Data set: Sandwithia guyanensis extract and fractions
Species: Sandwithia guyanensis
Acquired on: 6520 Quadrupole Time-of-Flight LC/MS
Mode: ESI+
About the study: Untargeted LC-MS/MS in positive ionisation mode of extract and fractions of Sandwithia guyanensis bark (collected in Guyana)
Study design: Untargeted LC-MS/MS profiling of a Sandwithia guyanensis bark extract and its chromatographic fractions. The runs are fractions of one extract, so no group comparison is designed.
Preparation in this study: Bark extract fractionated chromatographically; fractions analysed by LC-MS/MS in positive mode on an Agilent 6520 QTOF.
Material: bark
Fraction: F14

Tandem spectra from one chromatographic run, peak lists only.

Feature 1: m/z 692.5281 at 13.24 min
{"peak_mz": [86.0958,198.1838,210.1492,226.1796,353.2793,579.4450],
 "intensity": [39.5,11.8,28.0,100.0,36.8,7.9]}

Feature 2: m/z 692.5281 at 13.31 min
{"peak_mz": [86.0974,198.1844,210.1490,226.1814,227.1831,353.2812],
 "intensity": [24.3,10.4,22.2,100.0,5.4,41.4]}

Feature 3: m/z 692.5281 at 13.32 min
{"peak_mz": [79.0520,86.0976,173.0936,198.1854,200.0745,210.1499,226.1801,259.1346,268.1950,272.1742,353.2797,354.2812],
 "intensity": [5.9,80.4,5.1,7.5,5.0,29.1,100.0,5.6,4.2,5.9,59.5,9.9]}

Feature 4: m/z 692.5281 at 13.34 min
{"peak_mz": [55.0549,86.0979,103.0531,123.0801,185.1302,198.1850,210.1492,226.1812,227.1802,281.1899,353.2803,354.2801,579.4496],
 "intensity": [7.6,18.3,4.0,8.9,4.5,25.8,24.6,100.0,4.1,8.0,50.2,6.2,8.1]}

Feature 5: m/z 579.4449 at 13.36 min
{"peak_mz": [86.0980,100.1128,198.1852,210.1510,226.1825,227.1853,281.1915,353.2826],
 "intensity": [54.3,34.6,31.0,5.2,100.0,6.7,5.1,7.9]}

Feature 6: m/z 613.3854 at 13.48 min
{"peak_mz": [55.0528,69.0694,123.1127,142.0845,147.0755,165.0867,173.0961,183.0781,183.1131,185.0923,195.1176,197.1347,207.1136,211.1087,213.1272,219.1357,225.1258,239.1403,251.1771,252.1650,253.1914,263.1743,281.1869,311.2940,315.1924,377.1689,445.1573,504.7065],
 "intensity": [29.3,19.3,28.1,14.8,17.5,26.9,15.2,19.0,10.4,14.4,16.3,40.8,14.4,45.5,47.3,20.2,31.9,10.5,15.9,18.4,50.1,21.4,100.0,44.8,13.9,14.2,34.2,10.0]}

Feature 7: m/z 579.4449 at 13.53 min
{"peak_mz": [86.0970,121.1001,187.1468,198.1847,226.1797,323.2272,353.2948,466.3577],
 "intensity": [23.8,9.5,8.9,19.8,100.0,5.3,5.5,5.1]}

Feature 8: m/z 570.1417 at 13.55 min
{"peak_mz": [65.0374,133.0982,138.9920,167.0827,179.0824,196.1241,206.1020,207.1164,208.1208,213.1251,224.1182,363.1166],
 "intensity": [4.1,5.2,4.3,8.0,7.1,5.6,4.8,100.0,6.4,4.1,10.9,12.4]}

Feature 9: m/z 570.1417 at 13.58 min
{"peak_mz": [138.9953,167.0850,205.1017,207.1178,223.1113,224.1208,363.1153],
 "intensity": [4.5,4.7,5.2,100.0,10.2,4.9,18.1]}

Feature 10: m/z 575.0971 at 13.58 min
{"peak_mz": [122.0377,157.1007,161.1339,173.1315,177.1252,179.0802,183.1010,185.0961,196.0854,205.1039,206.1008,207.1165,208.1196,235.1313,335.0782,391.0717,400.2231,489.4073,547.0709],
 "intensity": [14.7,12.8,5.7,5.1,10.3,5.4,4.3,11.3,7.9,7.3,6.4,19.9,34.0,5.1,7.3,100.0,7.1,4.0,56.9]}

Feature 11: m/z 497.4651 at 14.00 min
{"peak_mz": [67.0547,93.0703,95.0851,197.2021,198.1865,199.1103,215.2135,307.3106,308.2961,309.2984,325.3220],
 "intensity": [6.0,4.7,4.6,22.5,99.4,4.7,23.9,20.5,100.0,5.8,14.2]}

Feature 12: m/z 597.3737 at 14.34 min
{"peak_mz": [55.0541,70.9635,83.0485,132.0533,148.0849,159.0421,175.0763,183.0769,187.0743,190.0965,199.0689,201.0874,218.1280,221.1177,237.1618,241.1158,255.1011,269.1488,270.1565,298.1901,325.1803,341.2062,355.1900,356.1895,371.7905,439.2839,446.8152,449.2954],
 "intensity": [16.2,4.9,15.6,16.2,17.6,20.8,4.4,4.8,25.4,21.2,5.1,36.7,7.6,20.5,6.3,10.3,14.5,12.7,19.7,5.1,7.5,9.7,100.0,8.5,4.5,36.1,9.0,7.6]}

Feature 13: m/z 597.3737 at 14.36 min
{"peak_mz": [80.0237,93.0689,113.0956,125.0574,131.0447,136.0840,175.0713,175.1080,186.0649,187.1070,195.1169,203.1051,228.1103,231.1371,241.2190,255.1320,257.1503,269.1528,270.1593,298.1898,326.1853,355.1871,355.7191,439.2802,523.3196],
 "intensity": [33.8,27.6,22.1,8.1,21.0,9.4,8.8,10.1,24.5,11.2,23.4,18.1,9.6,6.3,4.3,22.2,10.2,40.9,8.3,16.2,43.0,100.0,5.4,26.3,20.9]}

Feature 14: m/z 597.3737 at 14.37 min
{"peak_mz": [83.0850,94.0304,119.0462,129.0518,131.0458,136.0849,148.0848,159.1149,175.0714,185.0919,195.0294,198.0631,200.0740,232.1098,269.1482,283.1623,298.1841,319.0160,323.0497,327.1896,347.2831,354.2129,355.1845,367.2603,390.8875,439.2810,440.9780,448.7065],
 "intensity": [49.7,33.6,26.2,25.5,40.2,32.2,34.4,36.7,16.6,36.7,21.4,33.7,9.5,17.3,10.9,21.2,36.5,11.0,10.9,79.5,11.9,20.8,100.0,17.2,9.8,40.6,16.8,9.8]}

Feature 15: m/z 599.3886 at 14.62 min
{"peak_mz": [67.0139,68.9945,73.0643,107.0852,124.0474,127.1106,133.0619,153.0908,171.1156,175.0725,185.1184,187.0763,201.0876,225.1280,241.1211,255.1303,269.1515,270.1558,317.2471,319.2217,323.1631,326.1864,326.3737,355.1913,356.1949,377.2614,391.3288,439.2812],
 "intensity": [7.4,15.8,12.1,19.6,15.9,12.9,14.5,14.7,5.3,6.7,18.9,14.3,4.9,15.6,11.3,10.3,35.7,12.3,13.1,8.1,5.1,18.4,4.9,100.0,28.6,11.2,6.3,19.7]}

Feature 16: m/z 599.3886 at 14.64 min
{"peak_mz": [68.9942,93.0684,132.0560,134.0690,158.9646,174.0602,179.1398,187.0741,201.0829,206.1295,214.0972,232.1031,269.1498,298.1859,315.2242,325.1812,326.1881,346.2744,355.1879,357.1283,413.2371,439.2840,468.7341,535.3559],
 "intensity": [11.9,8.3,15.3,13.4,8.5,4.0,7.6,14.1,8.4,9.7,5.4,18.1,24.8,10.1,8.8,9.5,24.9,8.3,100.0,10.2,9.2,17.5,6.6,13.9]}

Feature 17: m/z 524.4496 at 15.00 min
{"peak_mz": [45.0323,57.0684,69.0691,71.0849,73.0256,73.0636,85.0990,89.0586,97.0995,107.0830,111.0800,133.0844,145.0989,177.1104,195.1220],
 "intensity": [77.4,59.6,6.7,42.1,4.2,15.7,20.1,100.0,6.1,6.1,6.2,29.5,4.2,12.4,10.3]}

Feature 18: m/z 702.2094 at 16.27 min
{"peak_mz": [73.0473,101.0717,147.0651,207.0330,223.0638,223.1112,267.0001,281.0511,341.0174,341.6595,355.0688,356.0676,371.1014,415.0318,429.0884],
 "intensity": [41.2,8.1,22.4,15.8,37.6,4.7,31.4,34.1,46.5,7.1,100.0,9.2,14.4,5.8,16.1]}

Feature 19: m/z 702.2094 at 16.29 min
{"peak_mz": [73.0473,147.0646,207.0327,223.0641,266.9995,281.0506,297.0811,341.0181,355.0695,356.0701,371.1004,429.0890,445.1212],
 "intensity": [29.0,8.2,6.5,21.9,19.8,33.9,5.8,39.1,100.0,13.9,21.6,13.1,5.5]}

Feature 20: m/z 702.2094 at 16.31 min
{"peak_mz": [73.0471,207.0317,223.0638,266.9993,281.0524,297.0841,341.0182,342.0174,355.0706,356.0711,371.1014,429.0887],
 "intensity": [31.7,12.3,38.2,21.8,36.6,9.9,52.6,4.4,100.0,11.1,19.7,18.2]}

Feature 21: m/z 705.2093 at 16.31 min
{"peak_mz": [73.0473,75.0437,75.0524,147.0641,208.0316,223.0627,224.0636,261.7863,267.0014,268.0012,268.9938,281.0502,282.0476,283.0506,284.0472,297.0842,342.0206,343.0207,344.0151,355.0678,356.0674,357.0686,358.0689,371.0998,372.0943,430.0906,431.0877,432.0876],
 "intensity": [100.0,25.4,23.1,16.6,17.4,48.3,44.0,16.2,21.5,43.0,18.8,18.9,18.5,42.0,32.2,16.7,66.3,20.1,49.7,55.5,62.5,80.5,97.2,16.2,17.3,21.2,26.7,35.4]}

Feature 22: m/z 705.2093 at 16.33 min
{"peak_mz": [73.0476,74.0486,148.0630,208.0357,209.0283,223.0639,224.0634,225.0602,266.9985,267.9994,268.9977,281.0530,282.0509,284.0559,327.9850,341.0191,342.0188,343.0186,344.0186,356.0729,357.0681,358.0667,371.1059,373.0924,429.0849,430.0861,431.0945,432.0865],
 "intensity": [50.7,28.1,13.8,25.7,26.8,23.2,29.6,32.8,38.8,20.4,21.7,56.1,42.3,29.6,16.6,32.2,32.7,100.0,23.7,52.7,83.3,73.6,20.2,18.9,26.6,32.0,19.6,25.6]}

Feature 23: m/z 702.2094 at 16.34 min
{"peak_mz": [73.0471,147.0644,149.0453,207.0312,223.0633,266.9990,281.0507,297.0820,341.0179,355.0702,356.0721,371.1011,429.0881],
 "intensity": [45.1,7.8,8.9,11.9,31.0,26.1,39.7,14.8,57.2,100.0,12.0,24.1,27.9]}

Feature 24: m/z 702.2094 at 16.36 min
{"peak_mz": [59.0602,69.0708,73.0464,81.0694,99.1151,149.0429,207.0327,221.0803,223.0641,267.0005,281.0502,297.0798,341.0180,355.0695,356.0712,371.0996,429.0862,445.1227],
 "intensity": [4.8,9.3,63.9,5.3,4.9,6.7,11.4,4.2,66.6,26.0,52.9,7.8,65.9,100.0,5.3,25.7,46.4,11.1]}

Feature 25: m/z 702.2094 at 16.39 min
{"peak_mz": [73.0465,95.0478,147.0643,150.0933,223.0612,266.9975,279.1558,281.0544,297.0854,329.1720,336.2168,341.0176,342.0192,355.0714,356.0687,371.0999,407.7937,429.0887,610.0803,627.9960],
 "intensity": [22.6,8.8,19.3,5.4,15.3,22.3,7.5,46.9,17.2,4.3,8.4,100.0,9.6,85.3,19.2,12.3,9.4,5.9,13.5,10.3]}

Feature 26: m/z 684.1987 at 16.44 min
{"peak_mz": [73.0456,89.0576,147.0649,185.0789,193.1340,207.0293,208.0341,221.0841,223.0610,250.9677,267.0029,281.0509,295.1039,341.0183,355.0676,400.9810,429.0880],
 "intensity": [56.7,15.0,44.3,5.5,19.2,34.6,12.2,10.9,15.4,9.4,13.2,43.9,5.8,100.0,80.3,11.3,90.4]}

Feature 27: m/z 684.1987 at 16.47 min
{"peak_mz": [71.0841,73.0468,74.0512,83.0489,117.0911,147.0643,207.0316,221.0601,221.0854,281.0510,311.1641,341.0183,342.0957,355.0693,401.9779,429.0875,430.0876,475.0096,652.8845],
 "intensity": [12.1,57.4,18.6,5.2,7.6,26.4,14.9,5.9,38.6,13.4,8.3,100.0,4.0,46.8,6.8,38.7,15.1,9.9,7.2]}

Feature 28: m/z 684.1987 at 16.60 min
{"peak_mz": [73.0462,147.0644,207.0319,221.0836,222.0856,267.0026,281.0519,341.0175,355.0702,429.0891],
 "intensity": [32.7,20.0,11.9,25.9,4.7,4.7,15.1,100.0,39.1,32.2]}

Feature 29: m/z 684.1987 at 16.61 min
{"peak_mz": [57.0694,73.0467,147.0653,207.0315,221.0834,266.9985,281.0486,296.1033,325.9864,340.9803,341.0190,342.0170,355.0708,400.9846,429.0885,430.0862,475.0034],
 "intensity": [6.6,29.8,16.0,26.4,38.9,19.4,15.2,4.3,5.7,5.3,100.0,9.8,29.5,8.1,52.5,4.2,6.6]}

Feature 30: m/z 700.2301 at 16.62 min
{"peak_mz": [73.0476,73.0634,115.1099,147.0663,223.0636,266.9990,281.0514,341.0179,355.0711,371.0996,429.0901,445.1131],
 "intensity": [17.1,5.4,5.1,8.8,29.8,31.2,31.4,40.0,100.0,4.6,17.3,5.7]}

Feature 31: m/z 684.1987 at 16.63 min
{"peak_mz": [73.0469,147.0660,207.0316,221.0848,221.1128,265.0168,266.9973,281.0498,295.1015,341.0186,342.0205,355.0704,356.0685,400.9861,429.0898,430.0891,474.9970,489.0588],
 "intensity": [23.0,25.2,29.1,20.4,4.7,8.5,15.8,30.0,9.0,100.0,9.4,42.3,5.0,13.8,36.6,8.0,4.2,5.1]}

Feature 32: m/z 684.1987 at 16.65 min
{"peak_mz": [71.0857,73.0463,108.0551,147.0660,207.0320,208.0328,221.0840,267.0001,281.0488,295.1030,341.0180,342.0192,355.0702,400.9836,429.0886],
 "intensity": [4.2,40.8,4.6,16.4,23.9,5.1,38.9,9.7,11.2,7.7,100.0,5.9,43.9,10.9,29.6]}

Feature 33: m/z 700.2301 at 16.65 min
{"peak_mz": [73.0459,147.0656,179.0000,223.0633,266.9995,281.0495,341.0169,342.0191,355.0698,356.0708,371.1016,429.0854,430.0868],
 "intensity": [24.5,6.8,5.1,17.4,16.4,27.3,34.8,8.9,100.0,5.5,9.0,7.5,4.1]}

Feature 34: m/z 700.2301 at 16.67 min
{"peak_mz": [73.0472,74.0496,93.0684,147.0651,207.0326,221.0848,223.0623,266.9990,281.0524,282.0500,295.1009,297.0818,341.0202,341.4148,355.0708,356.0708,371.1015,372.1039,415.0342,429.0952],
 "intensity": [45.9,7.5,4.2,4.3,9.4,5.9,27.5,39.0,50.7,6.1,6.0,6.6,45.4,4.0,100.0,9.1,30.7,4.1,4.5,18.8]}

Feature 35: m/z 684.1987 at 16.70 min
{"peak_mz": [45.0336,73.0468,140.0046,147.0632,149.1308,176.1495,207.0309,221.0818,266.9957,267.9914,281.0480,295.1009,324.9863,334.2535,341.0150,341.7049,342.0116,355.0677,400.9773,415.0390,429.0876,430.0822,458.9679],
 "intensity": [4.2,42.8,4.5,46.8,8.4,5.6,24.3,44.9,11.0,5.9,12.8,7.9,6.1,4.2,100.0,5.9,7.2,63.9,9.1,7.6,60.5,4.2,5.7]}

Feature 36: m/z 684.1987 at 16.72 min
{"peak_mz": [45.0158,73.0467,103.0750,147.0653,171.0992,207.0309,221.0836,222.0824,281.0532,282.0474,341.0173,342.0194,342.0892,355.0703,383.2176,400.9853,429.0881],
 "intensity": [5.7,41.6,9.0,16.9,5.1,23.4,31.1,6.3,18.4,4.5,100.0,14.8,4.4,34.3,4.5,6.6,30.3]}

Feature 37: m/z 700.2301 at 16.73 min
{"peak_mz": [73.0470,147.0653,149.0435,207.0318,223.0641,266.9984,281.0514,341.0186,355.0697,371.1016,429.0891],
 "intensity": [35.7,6.8,4.1,6.2,9.6,28.2,40.8,36.6,100.0,11.5,10.9]}

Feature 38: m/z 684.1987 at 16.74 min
{"peak_mz": [73.0469,147.0657,207.0317,221.0838,222.0808,223.0396,266.9997,281.0533,341.0182,342.0152,355.0696,356.0718,371.1028,400.9860,429.0876,430.0903,475.0002,489.0500],
 "intensity": [82.4,27.8,16.1,29.8,4.4,4.6,29.3,32.4,100.0,5.7,36.2,7.8,9.2,23.0,45.4,8.1,6.0,4.2]}

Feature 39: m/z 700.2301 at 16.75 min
{"peak_mz": [73.0474,147.0645,207.0309,221.0839,223.0648,266.9978,281.0514,297.0838,341.0166,355.0705,356.0715,371.1009,372.1012,429.0858,430.0857,445.1131],
 "intensity": [39.3,9.3,5.8,6.0,18.9,26.2,39.9,8.0,39.4,100.0,11.6,28.8,4.8,16.8,4.9,10.0]}

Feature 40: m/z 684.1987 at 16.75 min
{"peak_mz": [73.0466,101.0954,147.0653,207.0333,221.0848,266.9977,281.0521,341.0171,342.0201,355.0734,356.0704,400.9834,414.0576,429.0904,489.0505],
 "intensity": [54.8,7.2,15.4,11.7,35.4,12.1,24.5,100.0,5.8,36.2,4.7,9.5,7.8,54.7,4.5]}

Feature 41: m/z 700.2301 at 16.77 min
{"peak_mz": [45.0154,71.0861,73.0477,147.0670,149.0469,207.0346,221.0878,223.0650,266.9998,267.9979,281.0509,282.0493,297.0832,341.0177,342.0192,355.0715,356.0674,371.1024,429.0901],
 "intensity": [4.9,4.2,26.1,7.9,8.2,5.4,5.5,13.4,13.7,4.7,44.8,7.3,10.5,28.4,6.4,100.0,7.8,34.0,10.7]}

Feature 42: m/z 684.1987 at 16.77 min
{"peak_mz": [45.0166,73.0475,147.0662,207.0325,221.0833,222.0869,223.0632,266.9985,281.0517,295.1037,341.0192,355.0717,356.0719,384.9551,400.9859,401.9882,412.3673,429.0916,430.0880,475.0042],
 "intensity": [6.9,69.4,24.2,20.7,43.8,6.2,4.7,15.0,27.6,8.5,100.0,62.0,9.5,7.1,18.4,11.6,4.1,31.6,6.5,4.1]}

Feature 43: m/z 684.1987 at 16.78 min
{"peak_mz": [59.0477,73.0467,147.0651,207.0302,221.0840,267.0005,281.0508,341.0192,342.0229,355.0702,400.9857,429.0907,430.0894,475.0019],
 "intensity": [4.7,40.6,24.0,22.9,35.5,19.6,23.1,100.0,5.7,65.1,7.1,49.6,10.2,7.5]}

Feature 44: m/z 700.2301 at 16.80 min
{"peak_mz": [59.0490,73.0470,74.0435,147.0660,207.0450,221.0824,223.0633,227.1754,266.9995,281.0512,282.0518,297.0858,325.9918,341.0187,342.0180,355.0710,356.0697,371.1008,415.0403,429.0860,460.9493],
 "intensity": [12.4,16.4,5.0,15.6,4.4,9.2,34.1,6.2,15.8,54.6,15.0,9.4,6.7,40.7,6.0,100.0,10.3,28.2,4.4,4.9,6.2]}

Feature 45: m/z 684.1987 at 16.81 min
{"peak_mz": [73.0473,147.0654,153.0910,167.0694,207.0331,207.1742,221.0849,222.0848,223.0673,266.9990,268.0040,281.0516,295.1031,324.9886,340.9200,341.0186,342.0182,355.0698,400.9835,429.0900,430.0861,475.0040,563.0753,684.1917],
 "intensity": [73.7,24.8,7.0,7.3,31.7,5.5,55.4,12.9,6.1,20.5,4.1,23.8,4.0,7.5,4.1,89.4,17.4,100.0,13.5,45.2,4.5,4.2,5.0,4.0]}

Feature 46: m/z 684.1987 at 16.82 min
{"peak_mz": [73.0463,147.0655,207.0323,221.0841,222.0856,267.0009,281.0527,295.1049,341.0191,355.0710,356.0651,372.1004,400.9826,429.0888,430.0891],
 "intensity": [26.8,21.5,31.7,60.6,8.8,14.9,33.4,5.4,100.0,38.3,4.6,5.0,12.0,30.6,6.0]}

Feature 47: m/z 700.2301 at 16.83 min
{"peak_mz": [73.0452,207.0353,223.0623,266.9981,281.0522,297.0815,341.0175,342.0139,355.0706,371.1013,423.2649,429.0859,430.0847,670.2766],
 "intensity": [24.2,8.0,26.6,19.9,42.6,9.1,22.9,14.6,100.0,34.2,8.5,21.5,4.2,5.1]}

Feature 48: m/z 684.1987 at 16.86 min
{"peak_mz": [73.0466,147.0657,149.0410,207.0329,221.0851,266.9993,281.0509,295.1013,324.9875,341.0179,342.0186,355.0690,356.0713,400.9860,413.0585,415.0363,429.0882,430.1524,489.0571,684.1961],
 "intensity": [35.0,43.1,4.6,11.7,36.8,22.0,23.3,9.0,5.4,100.0,10.3,49.8,6.8,15.8,6.1,8.5,57.1,4.3,5.3,5.3]}

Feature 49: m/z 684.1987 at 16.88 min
{"peak_mz": [73.0478,147.0652,207.0335,207.0667,208.0327,221.0843,222.0867,261.1000,266.9997,281.0527,295.1037,341.0184,342.0161,355.0705,400.9951,429.0890,475.0008,489.0552],
 "intensity": [36.5,9.2,22.5,4.3,5.9,42.4,6.0,6.0,13.2,14.5,5.4,100.0,9.5,29.7,8.5,38.7,7.6,10.2]}

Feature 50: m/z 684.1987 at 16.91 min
{"peak_mz": [45.0160,73.0474,147.0665,207.0334,221.0856,266.9992,281.0521,295.1035,341.0188,342.0173,355.0700,384.3294,415.0340,429.0873],
 "intensity": [13.4,42.9,13.7,31.7,32.4,7.3,26.2,5.7,100.0,9.3,46.1,4.3,5.8,31.2]}

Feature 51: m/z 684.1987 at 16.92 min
{"peak_mz": [73.0471,74.0439,147.0658,148.0600,207.0317,221.0843,266.9985,281.0510,295.1027,341.0190,355.0691,400.9863,429.0883,475.0023,476.0093,489.0392],
 "intensity": [20.1,6.1,52.7,4.7,16.8,39.4,21.9,25.6,4.2,100.0,39.8,17.6,40.9,5.2,4.5,4.3]}
